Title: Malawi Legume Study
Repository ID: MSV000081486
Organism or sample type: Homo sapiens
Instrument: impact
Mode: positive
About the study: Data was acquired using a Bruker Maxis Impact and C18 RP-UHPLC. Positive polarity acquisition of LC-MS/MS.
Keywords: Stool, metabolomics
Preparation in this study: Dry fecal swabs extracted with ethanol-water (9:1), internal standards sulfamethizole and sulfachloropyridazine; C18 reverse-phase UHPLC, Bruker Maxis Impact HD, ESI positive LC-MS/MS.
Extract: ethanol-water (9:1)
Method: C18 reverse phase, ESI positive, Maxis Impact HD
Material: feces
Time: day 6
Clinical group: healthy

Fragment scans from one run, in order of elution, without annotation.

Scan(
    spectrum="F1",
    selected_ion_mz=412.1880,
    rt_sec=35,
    mz=[114.062,114.091,126.055,136.077,144.069,177.043,191.065,201.024,206.141,214.135,226.081,251.072,270.043,297.155,299.099,300.110,311.148,353.172,366.097,388.038,404.982,412.189],
    intensity=[6,18,7,9,8,12,6,7,15,7,8,7,7,7,12,7,8,7,7,7,8,100]
)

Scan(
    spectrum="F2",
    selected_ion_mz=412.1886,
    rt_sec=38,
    mz=[112.051,114.090,148.112,149.064,154.958,198.110,204.153,206.143,207.161,217.122,228.067,231.105,237.033,270.109,299.101,307.973,314.173,333.109,333.165,360.142,393.218,412.186],
    intensity=[7,17,5,6,6,5,6,12,6,5,5,5,9,9,10,5,5,5,6,5,5,100]
)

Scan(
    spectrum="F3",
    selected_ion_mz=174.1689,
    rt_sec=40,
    mz=[78.028,85.065,86.958,114.089,125.093,126.999,131.926,131.997,134.108,134.989,144.952,149.946,150.008,150.946,156.139,157.071,157.090,157.141,158.069,158.092,168.017,174.167],
    intensity=[1,6,2,2,1,2,3,2,2,1,2,2,4,2,100,2,2,16,2,1,1,28]
)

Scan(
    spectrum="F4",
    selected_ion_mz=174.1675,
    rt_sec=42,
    mz=[85.064,86.096,89.107,96.015,102.090,114.091,115.091,127.018,149.995,150.013,156.139,157.112,157.141,174.169],
    intensity=[10,1,1,1,2,5,1,1,3,4,100,2,12,23]
)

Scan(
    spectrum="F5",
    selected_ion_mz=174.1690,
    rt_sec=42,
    mz=[84.079,85.064,102.088,109.102,114.091,122.066,128.873,132.107,137.926,150.007,151.044,154.936,156.139,156.181,157.140,159.074,161.029,174.167],
    intensity=[1,6,2,1,6,1,1,1,1,1,3,1,100,3,17,1,1,29]
)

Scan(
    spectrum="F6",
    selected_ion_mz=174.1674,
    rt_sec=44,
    mz=[85.064,89.100,90.103,95.064,97.988,99.046,104.011,114.091,128.036,131.995,137.058,140.987,150.015,151.093,151.945,155.010,156.099,156.138,157.143,171.058,174.168],
    intensity=[9,2,1,1,1,1,2,2,1,1,1,1,3,1,1,1,1,100,20,1,18]
)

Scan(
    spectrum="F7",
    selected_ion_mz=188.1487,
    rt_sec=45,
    mz=[86.097,87.101,114.090,117.944,128.107,128.943,129.112,130.110,131.118,145.032,145.134,146.135,163.031,165.035,166.982,169.133,170.130,171.068,178.117,181.952,182.999,188.147],
    intensity=[26,4,9,2,78,3,7,3,7,3,100,5,3,2,2,7,3,3,3,7,3,26]
)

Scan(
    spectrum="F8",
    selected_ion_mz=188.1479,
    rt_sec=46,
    mz=[81.070,86.096,87.098,103.123,112.075,114.041,114.090,119.984,128.106,131.118,143.999,144.082,145.134,146.138,146.957,163.942,164.108,169.135,170.119,180.025,181.949,188.146],
    intensity=[2,36,3,2,2,2,3,2,40,7,2,4,100,3,3,2,2,7,2,2,2,16]
)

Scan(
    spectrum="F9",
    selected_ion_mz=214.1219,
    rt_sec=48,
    mz=[94.064,110.068,116.072,121.063,121.082,122.068,133.067,139.094,143.105,143.998,159.036,159.093,162.015,167.073,175.125,177.080,179.115,185.025,185.050,191.110,198.147,214.124],
    intensity=[32,6,4,35,5,4,8,6,5,10,7,5,10,6,6,5,5,6,4,7,4,100]
)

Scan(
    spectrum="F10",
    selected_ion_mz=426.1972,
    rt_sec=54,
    mz=[121.089,128.112,129.111,132.080,195.089,200.925,220.155,237.157,239.081,260.911,319.095,326.107,327.074,331.200,364.309,368.073,384.112,386.170,386.840,390.146,398.055,426.201],
    intensity=[8,10,7,7,9,8,9,6,7,8,6,8,6,6,10,8,7,8,10,6,7,100]
)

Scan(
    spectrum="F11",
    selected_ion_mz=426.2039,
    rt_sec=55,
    mz=[94.064,128.037,169.079,205.065,205.140,213.914,220.187,244.134,246.134,261.025,299.100,306.888,355.223,357.234,359.929,368.869,368.988,382.014,390.084,401.238,422.139,426.201],
    intensity=[7,8,9,7,10,9,7,8,8,8,15,11,7,9,9,8,13,11,8,7,8,100]
)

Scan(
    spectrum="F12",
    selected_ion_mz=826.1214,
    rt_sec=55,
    mz=[188.071,203.054,205.099,206.105,239.916,324.180,393.964,416.967,447.068,506.450,529.313,540.019,581.420,621.976,622.030,622.966,623.014,623.058,624.018,644.015,645.003,678.128],
    intensity=[29,9,30,14,6,6,10,5,9,5,6,14,6,13,100,6,9,12,6,9,7,7]
)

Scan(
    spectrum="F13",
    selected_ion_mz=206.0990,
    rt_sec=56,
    mz=[86.097,115.053,116.051,117.068,118.065,130.064,132.080,142.065,143.073,144.080,145.086,146.060,148.067,148.127,159.092,160.077,160.097,162.126,170.060,188.071,189.075,190.078],
    intensity=[1,2,1,1,21,4,5,5,7,15,1,52,2,1,11,2,1,1,9,100,14,2]
)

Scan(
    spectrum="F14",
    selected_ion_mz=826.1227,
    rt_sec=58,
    mz=[159.094,188.071,189.069,205.096,206.098,236.067,247.910,269.933,338.251,413.980,428.979,473.521,476.015,496.997,533.445,540.003,577.229,581.027,622.033,622.190,623.036,704.531],
    intensity=[6,26,9,30,6,4,4,6,5,6,4,6,5,4,5,16,5,5,100,4,30,5]
)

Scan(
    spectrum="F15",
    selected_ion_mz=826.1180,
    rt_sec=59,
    mz=[146.057,188.075,189.068,205.095,206.104,208.928,286.026,296.943,386.089,416.991,475.992,495.458,511.389,540.007,543.768,552.721,583.221,621.973,622.030,623.028,624.058,654.083],
    intensity=[8,26,6,13,4,4,5,4,4,5,5,5,5,5,4,4,6,5,100,15,9,4]
)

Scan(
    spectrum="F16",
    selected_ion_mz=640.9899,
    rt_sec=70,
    mz=[186.823,217.081,285.923,292.131,317.061,325.935,331.952,355.056,357.940,365.871,376.032,399.066,414.314,442.817,455.052,487.262,521.786,546.293,562.892,602.015,603.022,618.826],
    intensity=[51,51,40,42,40,40,45,42,49,42,43,43,62,43,47,62,42,45,49,100,57,49]
)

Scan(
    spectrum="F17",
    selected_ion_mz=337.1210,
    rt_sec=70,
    mz=[137.063,143.999,146.060,176.171,181.046,186.068,187.096,217.026,217.138,219.084,236.988,250.078,279.114,281.187,284.091,290.074,297.027,312.044,312.104,319.142,320.692,335.241],
    intensity=[76,47,41,47,69,63,43,67,65,41,59,59,55,59,65,41,43,43,49,41,100,55]
)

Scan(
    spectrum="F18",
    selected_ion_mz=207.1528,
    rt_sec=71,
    mz=[89.106,91.055,92.054,105.036,108.062,118.053,119.069,120.084,136.076,145.048,148.071,160.989,162.002,177.044,178.998,182.962,188.917,189.069,190.062,190.123,191.128,207.150],
    intensity=[3,14,3,2,2,1,2,4,6,2,5,3,2,2,1,1,2,1,1,67,13,100]
)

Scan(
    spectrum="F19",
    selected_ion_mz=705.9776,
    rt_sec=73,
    mz=[141.126,189.078,226.939,308.046,311.033,343.180,370.893,388.453,414.855,450.788,457.907,477.669,548.492,561.038,563.920,602.016,617.365,623.936,625.383,644.012,645.022,705.986],
    intensity=[6,8,6,6,6,7,6,6,7,5,6,6,5,5,8,11,8,5,5,100,14,23]
)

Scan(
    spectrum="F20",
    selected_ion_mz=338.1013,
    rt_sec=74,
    mz=[129.066,140.987,143.123,159.121,194.033,199.175,212.129,212.153,214.960,234.011,253.083,280.995,283.040,297.148,308.098,308.960,311.184,327.275,330.913,331.213,333.265,338.101],
    intensity=[39,25,31,24,29,24,30,36,31,25,58,25,31,27,31,40,57,26,30,68,42,100]
)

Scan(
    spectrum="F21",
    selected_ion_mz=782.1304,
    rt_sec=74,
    mz=[144.082,145.085,161.106,162.110,164.996,277.189,309.941,358.164,469.352,471.406,579.012,582.966,610.474,621.884,621.956,622.016,624.725,625.929,644.044,669.883,697.911,763.002],
    intensity=[100,14,57,11,10,9,13,9,9,12,19,12,13,9,11,12,9,15,9,9,12,9]
)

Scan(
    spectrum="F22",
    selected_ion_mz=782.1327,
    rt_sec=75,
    mz=[94.953,144.080,157.083,161.109,162.117,270.923,285.025,320.979,355.171,359.810,373.961,426.942,438.348,518.979,569.319,591.577,617.998,622.022,623.036,652.966,664.397,726.337],
    intensity=[12,100,8,68,10,9,8,12,9,7,9,9,10,9,8,10,7,31,10,8,8,8]
)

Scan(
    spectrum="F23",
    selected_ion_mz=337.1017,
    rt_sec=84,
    mz=[133.050,136.083,136.989,180.117,186.819,188.103,189.039,190.123,191.123,223.045,227.021,255.001,264.045,271.310,278.182,294.009,318.140,321.221,331.216,335.040,335.220,337.104],
    intensity=[5,5,4,5,3,3,4,3,4,3,5,6,4,4,4,4,5,4,4,4,4,100]
)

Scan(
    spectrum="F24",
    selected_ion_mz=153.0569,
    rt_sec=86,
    mz=[95.063,107.049,108.051,111.964,124.075,125.004,134.942,146.997],
    intensity=[4,100,10,3,3,5,7,3]
)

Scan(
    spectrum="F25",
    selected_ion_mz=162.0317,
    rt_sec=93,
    mz=[98.974,102.971,131.003,132.003,132.966,133.018,134.057,138.987,139.983,140.044,142.961,143.957,145.082,148.041,149.016,153.028,153.966,162.034],
    intensity=[33,25,13,22,26,14,24,14,49,20,17,19,13,16,15,56,25,100]
)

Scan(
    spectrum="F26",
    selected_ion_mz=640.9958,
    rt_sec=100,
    mz=[194.923,248.003,392.968,398.896,417.930,463.337,468.097,477.210,490.954,498.913,514.196,518.001,545.408,565.910,584.023,601.533,601.944,601.996,615.286,622.024,631.005,641.001],
    intensity=[24,32,30,24,30,26,25,24,25,33,30,38,24,30,31,36,30,43,43,29,26,100]
)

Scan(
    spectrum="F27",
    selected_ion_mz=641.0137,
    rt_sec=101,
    mz=[149.982,207.086,246.920,269.190,320.196,336.945,357.227,383.019,388.480,452.511,483.034,484.054,504.835,515.083,519.568,521.462,559.501,588.264,602.024,603.031,639.363,641.013],
    intensity=[63,68,58,58,61,68,63,61,95,74,74,58,74,68,63,76,58,84,100,87,61,66]
)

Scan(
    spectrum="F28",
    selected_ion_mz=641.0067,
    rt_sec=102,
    mz=[143.051,255.925,266.950,270.925,324.923,327.259,358.892,375.158,402.989,457.957,475.094,476.996,487.507,500.036,543.013,569.954,582.010,592.001,602.018,603.020,604.023,641.003],
    intensity=[33,34,56,51,40,36,32,36,34,36,55,33,32,45,40,34,44,34,90,44,33,100]
)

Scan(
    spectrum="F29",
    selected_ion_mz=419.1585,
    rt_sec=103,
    mz=[86.095,121.074,137.071,158.930,187.107,214.120,234.022,239.145,243.940,252.019,276.954,280.179,284.898,289.057,299.105,310.113,318.336,331.786,351.090,390.968,417.142,419.158],
    intensity=[21,15,9,8,10,11,11,8,12,9,9,8,8,8,24,9,10,18,9,11,8,100]
)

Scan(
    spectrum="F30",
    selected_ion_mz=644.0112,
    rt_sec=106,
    mz=[75.044,230.076,279.978,314.175,370.103,374.991,381.879,436.161,451.031,459.245,460.047,495.927,562.009,601.912,602.034,603.024,617.978,622.040,640.909,641.002,641.497,644.012],
    intensity=[5,4,5,4,4,4,4,4,4,4,4,4,4,4,7,5,5,5,4,12,6,100]
)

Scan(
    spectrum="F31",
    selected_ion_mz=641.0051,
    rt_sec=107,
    mz=[196.111,206.976,213.030,288.937,311.085,337.250,395.163,408.368,423.058,436.960,484.846,517.804,517.994,544.608,561.009,593.514,601.418,602.035,602.846,636.216,637.965,640.997],
    intensity=[44,32,40,32,32,60,39,54,32,31,78,32,35,40,31,31,35,100,36,33,40,89]
)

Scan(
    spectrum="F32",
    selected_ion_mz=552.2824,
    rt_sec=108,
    mz=[100.997,127.086,151.083,154.930,169.098,183.118,213.127,240.184,241.091,251.137,262.081,317.179,325.157,350.172,429.389,460.263,477.967,480.996,481.266,508.748,531.390,550.168],
    intensity=[39,80,59,39,100,33,36,39,31,43,36,43,33,44,57,64,40,34,43,36,43,39]
)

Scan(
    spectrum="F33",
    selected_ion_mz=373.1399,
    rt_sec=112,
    mz=[97.031,116.073,149.061,170.044,170.973,182.045,184.829,205.953,206.085,222.166,230.141,243.077,288.939,294.057,297.129,298.006,313.125,326.242,327.239,338.736,357.999,373.140],
    intensity=[5,6,11,7,7,6,6,5,7,5,6,6,5,6,7,8,7,6,6,7,8,100]
)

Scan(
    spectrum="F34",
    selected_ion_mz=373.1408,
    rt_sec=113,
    mz=[116.073,129.102,195.082,196.062,226.959,229.926,251.082,259.125,267.987,289.844,308.677,309.061,324.073,328.682,344.760,349.205,354.703,357.995,366.183,369.014,371.220,373.138],
    intensity=[6,6,6,9,6,9,6,8,7,5,9,9,6,8,6,6,6,7,6,5,6,100]
)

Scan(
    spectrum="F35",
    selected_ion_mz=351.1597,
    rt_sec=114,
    mz=[91.891,121.081,149.074,150.066,157.001,159.030,159.061,175.095,213.022,221.098,240.146,243.122,253.165,260.990,261.136,281.189,281.908,332.222,333.153,339.180,341.838,349.185],
    intensity=[13,8,22,11,9,9,7,7,9,100,8,7,8,9,11,10,7,7,41,8,12,16]
)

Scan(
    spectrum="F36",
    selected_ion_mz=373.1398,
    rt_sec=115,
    mz=[196.065,197.024,201.118,268.922,292.951,297.984,300.858,313.951,320.189,320.704,335.818,339.010,341.106,348.008,349.004,349.704,355.126,357.996,363.663,364.177,371.293,373.139],
    intensity=[3,3,3,2,3,3,3,3,3,3,3,5,4,4,9,3,4,3,3,3,3,100]
)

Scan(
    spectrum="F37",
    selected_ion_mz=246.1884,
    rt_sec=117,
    mz=[75.025,86.096,87.086,88.093,122.068,129.108,132.100,140.984,158.997,177.013,179.022,181.018,183.106,187.110,189.006,206.940,217.195,218.988,219.801,227.126,235.030,237.035],
    intensity=[6,100,9,6,6,6,12,8,10,6,8,6,9,8,9,7,7,9,8,6,11,8]
)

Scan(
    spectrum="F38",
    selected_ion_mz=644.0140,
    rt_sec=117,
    mz=[139.127,181.811,219.085,235.076,335.084,401.181,402.336,406.120,411.079,434.368,453.484,491.835,512.715,526.450,553.089,602.033,602.086,613.097,640.949,641.004,641.515,644.010],
    intensity=[5,3,2,3,3,3,3,3,3,3,3,3,3,4,3,8,3,3,3,12,6,100]
)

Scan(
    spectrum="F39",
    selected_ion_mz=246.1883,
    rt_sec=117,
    mz=[86.097,87.099,121.063,132.102,133.095,134.937,142.128,166.977,167.025,170.063,186.106,195.155,199.106,199.186,207.021,210.104,213.009,216.102,231.145,232.097,237.027,238.028],
    intensity=[100,27,5,5,7,7,10,5,5,4,6,6,7,8,8,6,7,6,9,6,6,5]
)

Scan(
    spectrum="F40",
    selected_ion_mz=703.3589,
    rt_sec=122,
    mz=[157.131,221.083,230.115,239.241,324.045,328.362,387.223,393.152,459.282,469.172,488.155,514.163,531.958,533.977,596.544,601.244,622.029,628.480,644.013,645.001,678.016,703.355],
    intensity=[8,12,14,8,9,11,14,7,7,8,7,8,7,8,12,9,21,7,100,9,7,23]
)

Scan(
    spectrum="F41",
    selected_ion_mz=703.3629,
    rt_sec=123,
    mz=[202.117,281.095,342.364,355.010,368.205,375.868,387.219,528.064,602.935,606.792,621.752,643.949,644.006,644.962,645.011,645.044,654.246,657.795,682.241,685.965,689.269,703.361],
    intensity=[7,9,8,6,8,7,11,8,6,8,7,8,100,7,8,17,8,8,8,6,7,38]
)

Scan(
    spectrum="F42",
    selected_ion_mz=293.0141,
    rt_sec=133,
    mz=[92.042,121.065,122.056,122.082,127.077,166.085,168.099,174.043,176.128,180.105,183.002,187.113,201.060,215.024,216.961,219.024,230.067,240.955,245.004,248.047,272.061,293.018],
    intensity=[6,9,5,5,6,6,7,5,5,5,8,5,6,6,10,7,6,6,5,5,8,100]
)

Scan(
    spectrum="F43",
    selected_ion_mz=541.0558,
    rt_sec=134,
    mz=[136.078,143.948,156.014,157.016,165.140,177.972,209.898,269.076,270.969,271.034,271.119,272.032,273.027,274.040,318.089,331.945,346.982,363.012,403.682,465.498,471.164,535.280],
    intensity=[5,4,33,10,4,5,4,4,5,100,4,19,16,4,5,4,6,7,4,4,6,4]
)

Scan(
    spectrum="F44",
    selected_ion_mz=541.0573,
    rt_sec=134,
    mz=[156.010,157.017,193.103,203.967,213.133,240.080,269.122,271.030,272.034,273.025,289.071,318.985,328.980,390.171,395.946,402.450,454.285,460.363,501.226,502.304,507.488,525.160],
    intensity=[41,9,5,5,6,6,10,100,18,13,5,5,6,7,5,5,6,6,5,5,6,7]
)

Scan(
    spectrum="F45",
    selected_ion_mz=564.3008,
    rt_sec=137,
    mz=[136.077,143.093,146.060,187.070,187.106,187.144,199.067,215.140,231.004,233.129,279.076,279.142,350.174,378.168,378.209,379.200,427.266,447.101,496.085,518.564,561.290,564.299],
    intensity=[24,8,8,14,100,42,11,25,8,22,9,16,42,10,17,8,9,8,10,10,14,46]
)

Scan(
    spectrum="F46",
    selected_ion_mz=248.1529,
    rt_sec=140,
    mz=[107.049,112.115,115.103,119.048,120.056,129.140,155.086,155.119,163.039,203.225,210.070,212.171,218.138,225.091,226.094,227.148,228.155,229.166,229.202,230.206,240.141,248.152],
    intensity=[3,6,3,4,6,3,3,21,3,4,3,4,4,84,23,3,3,3,28,8,6,100]
)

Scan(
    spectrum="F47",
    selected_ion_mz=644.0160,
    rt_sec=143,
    mz=[188.110,247.146,283.268,284.054,303.097,337.109,356.870,396.062,436.172,455.049,468.353,473.201,476.312,479.989,495.188,507.148,518.941,552.670,560.573,602.032,640.999,644.012],
    intensity=[7,8,10,9,9,7,7,8,9,10,7,10,7,8,8,11,7,9,8,17,10,100]
)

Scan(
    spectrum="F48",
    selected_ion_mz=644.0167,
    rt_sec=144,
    mz=[180.104,200.035,247.911,258.106,278.970,343.210,384.732,385.017,430.676,469.478,478.158,495.307,497.016,510.005,550.834,602.026,622.038,627.811,640.961,641.025,641.508,644.010],
    intensity=[4,5,4,4,4,4,8,4,5,5,5,6,6,5,4,13,5,4,8,15,8,100]
)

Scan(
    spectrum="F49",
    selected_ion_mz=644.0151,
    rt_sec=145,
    mz=[212.131,213.123,294.021,338.411,370.201,385.070,388.280,395.092,421.325,425.677,485.062,489.171,516.015,543.708,545.615,564.565,572.786,602.011,602.046,640.998,641.497,644.013],
    intensity=[10,7,6,9,8,6,6,7,8,12,7,7,7,8,9,8,6,8,8,15,7,100]
)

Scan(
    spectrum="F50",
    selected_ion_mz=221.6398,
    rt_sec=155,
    mz=[84.082,103.051,107.003,107.049,108.014,108.053,108.090,121.063,128.062,172.956,174.091,176.090,180.063,192.996,200.033,202.015,206.117,212.949],
    intensity=[3,4,3,100,4,5,3,12,3,3,5,4,5,3,3,4,46,3]
)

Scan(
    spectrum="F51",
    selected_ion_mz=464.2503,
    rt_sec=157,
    mz=[84.082,117.041,121.064,140.055,141.062,155.117,200.094,204.114,210.899,219.118,224.090,258.144,260.143,260.190,261.078,264.071,275.081,292.028,296.173,336.908,385.684,442.686],
    intensity=[65,58,100,77,60,56,74,65,58,56,58,60,74,63,58,58,88,79,58,65,100,58]
)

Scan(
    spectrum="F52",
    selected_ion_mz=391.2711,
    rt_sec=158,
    mz=[86.093,89.108,124.075,129.098,146.069,155.929,164.078,177.055,180.102,195.054,219.111,259.077,263.950,273.133,279.126,289.127,302.957,303.171,328.138,358.003,365.716,389.291],
    intensity=[19,25,21,16,14,11,11,15,100,13,11,11,11,17,11,12,16,46,18,17,11,65]
)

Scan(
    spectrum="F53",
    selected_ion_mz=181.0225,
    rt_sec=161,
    mz=[92.057,113.966,115.975,131.973,151.136,163.007,181.024],
    intensity=[6,11,8,11,8,6,100]
)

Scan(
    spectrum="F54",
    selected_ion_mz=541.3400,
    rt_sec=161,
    mz=[159.101,173.105,187.146,201.130,202.021,222.159,235.977,272.124,277.192,285.063,302.023,317.145,338.008,368.020,368.673,375.277,381.088,421.121,465.207,484.958,525.838,538.762],
    intensity=[91,67,98,100,63,65,70,63,89,93,63,76,67,63,61,61,72,96,65,61,72,63]
)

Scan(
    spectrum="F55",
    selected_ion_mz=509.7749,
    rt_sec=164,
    mz=[160.111,161.211,175.074,187.108,197.130,216.101,226.119,240.102,254.092,290.130,300.187,310.212,341.141,351.180,353.977,369.172,374.985,377.137,416.211,416.900,475.163,500.771],
    intensity=[6,10,7,100,9,7,6,10,7,9,9,10,8,6,7,9,6,8,7,7,7,7]
)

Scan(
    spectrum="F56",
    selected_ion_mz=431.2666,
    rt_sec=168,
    mz=[112.079,160.077,166.086,182.056,190.099,194.113,203.144,206.056,208.101,218.043,238.984,306.176,307.189,310.077,314.224,330.121,332.236,384.902,402.227,408.979,429.251,431.265],
    intensity=[10,5,8,5,6,5,5,5,5,6,5,9,49,5,5,5,7,6,7,6,10,100]
)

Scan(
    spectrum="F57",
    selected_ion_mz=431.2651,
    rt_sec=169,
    mz=[87.056,133.083,156.078,159.048,177.004,180.100,195.119,207.113,221.130,229.100,229.159,240.138,296.200,301.130,307.191,406.939,408.463,411.246,422.252,428.480,429.247,431.264],
    intensity=[5,5,7,5,4,8,6,7,15,4,6,4,5,8,40,4,6,7,5,4,8,100]
)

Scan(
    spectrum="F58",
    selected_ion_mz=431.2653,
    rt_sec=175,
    mz=[112.084,149.106,171.040,195.112,203.137,211.152,215.071,215.143,221.131,234.163,259.947,284.172,306.186,307.186,308.187,319.135,359.192,377.316,379.848,422.207,429.262,431.265],
    intensity=[4,4,3,7,4,4,4,4,7,5,3,5,5,22,4,3,4,5,3,3,4,100]
)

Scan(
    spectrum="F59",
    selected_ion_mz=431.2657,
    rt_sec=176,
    mz=[86.093,130.067,155.087,161.113,165.083,181.102,195.116,207.115,212.138,262.193,306.175,307.189,308.196,309.206,312.201,358.021,378.924,385.244,411.705,415.191,429.675,431.268],
    intensity=[11,8,6,8,8,7,7,7,6,13,6,58,15,8,6,7,6,6,8,7,7,100]
)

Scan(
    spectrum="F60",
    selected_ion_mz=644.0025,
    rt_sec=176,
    mz=[88.040,114.076,290.068,309.171,330.060,332.651,334.689,337.166,344.154,374.703,392.093,402.743,410.476,473.203,518.004,554.159,577.851,594.731,602.032,640.994,641.376,644.007],
    intensity=[8,8,11,8,7,12,10,8,10,7,8,9,7,12,8,7,8,8,17,12,8,100]
)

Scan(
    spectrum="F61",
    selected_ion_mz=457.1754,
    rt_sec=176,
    mz=[116.071,118.891,136.075,164.069,180.106,200.080,201.083,202.079,203.156,215.092,228.075,229.069,244.094,247.934,249.202,271.089,272.075,293.276,314.090,331.171,332.100,333.102],
    intensity=[5,4,11,15,4,5,5,4,10,5,11,4,5,4,4,5,5,5,12,5,100,14]
)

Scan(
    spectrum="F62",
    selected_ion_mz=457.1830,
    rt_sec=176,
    mz=[120.073,136.078,154.080,154.103,155.100,164.068,173.092,198.091,200.081,228.079,242.076,271.080,272.041,272.072,286.096,297.061,314.087,315.047,332.100,333.102,390.008,457.179],
    intensity=[4,6,3,9,6,12,4,3,6,8,3,4,3,4,4,3,14,3,100,17,3,3]
)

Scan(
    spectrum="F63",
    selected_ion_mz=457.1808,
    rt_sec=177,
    mz=[154.097,155.103,156.046,164.069,166.093,180.100,185.081,187.109,203.153,228.083,272.075,303.174,314.095,331.208,332.066,332.099,333.101,334.106,357.083,410.207,455.263,457.183],
    intensity=[90,21,9,16,7,15,7,7,8,16,7,12,14,8,7,100,15,9,7,10,7,13]
)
